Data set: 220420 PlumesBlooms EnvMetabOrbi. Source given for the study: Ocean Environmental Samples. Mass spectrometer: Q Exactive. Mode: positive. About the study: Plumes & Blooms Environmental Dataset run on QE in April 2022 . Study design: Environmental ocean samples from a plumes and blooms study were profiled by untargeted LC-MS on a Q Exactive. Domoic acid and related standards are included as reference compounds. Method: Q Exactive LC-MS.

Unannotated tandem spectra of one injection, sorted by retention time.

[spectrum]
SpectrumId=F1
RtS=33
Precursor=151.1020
│ # │ mass │ I │
│ 1 │ 134.003 │ 882 │
│ 2 │ 128.019 │ 1140 │
│ 3 │ 125.003 │ 618 │
│ 4 │ 124.055 │ 10000 │
│ 5 │ 106.992 │ 681 │
│ 6 │ 106.044 │ 2258 │
│ 7 │ 100.024 │ 553 │
│ 8 │ 97.008 │ 521 │
│ 9 │ 96.024 │ 732 │

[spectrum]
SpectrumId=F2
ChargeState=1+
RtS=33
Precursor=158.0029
│ # │ mass │ I │
│ 1 │ 158.003 │ 356 │
│ 2 │ 125.002 │ 6875 │
│ 3 │ 106.992 │ 10000 │
│ 4 │ 97.008 │ 3455 │
│ 5 │ 78.997 │ 2683 │

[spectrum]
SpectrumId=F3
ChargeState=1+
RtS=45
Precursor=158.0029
│ # │ mass │ I │
│ 1 │ 158.003 │ 427 │
│ 2 │ 130.008 │ 326 │
│ 3 │ 125.003 │ 9497 │
│ 4 │ 106.992 │ 10000 │
│ 5 │ 97.008 │ 4302 │
│ 6 │ 78.997 │ 2147 │

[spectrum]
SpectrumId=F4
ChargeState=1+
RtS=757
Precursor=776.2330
│ # │ mass │ I │
│ 1 │ 445.121 │ 453 │
│ 2 │ 429.089 │ 2295 │
│ 3 │ 415.038 │ 551 │
│ 4 │ 373.081 │ 955 │
│ 5 │ 371.102 │ 2744 │
│ 6 │ 359.029 │ 5815 │
│ 7 │ 355.070 │ 10000 │
│ 8 │ 344.977 │ 486 │
│ 9 │ 342.999 │ 439 │
│ 10 │ 341.018 │ 851 │
│ 11 │ 324.988 │ 399 │
│ 12 │ 303.020 │ 666 │
│ 13 │ 299.062 │ 8579 │
│ 14 │ 297.083 │ 933 │
│ 15 │ 285.010 │ 6997 │
│ 16 │ 283.031 │ 606 │
│ 17 │ 281.052 │ 1501 │
│ 18 │ 268.979 │ 1083 │
│ 19 │ 239.096 │ 475 │
│ 20 │ 227.022 │ 495 │
│ 21 │ 225.043 │ 2466 │
│ 22 │ 223.064 │ 2922 │
│ 23 │ 167.056 │ 2244 │
│ 24 │ 149.045 │ 1958 │
│ 25 │ 91.057 │ 6030 │
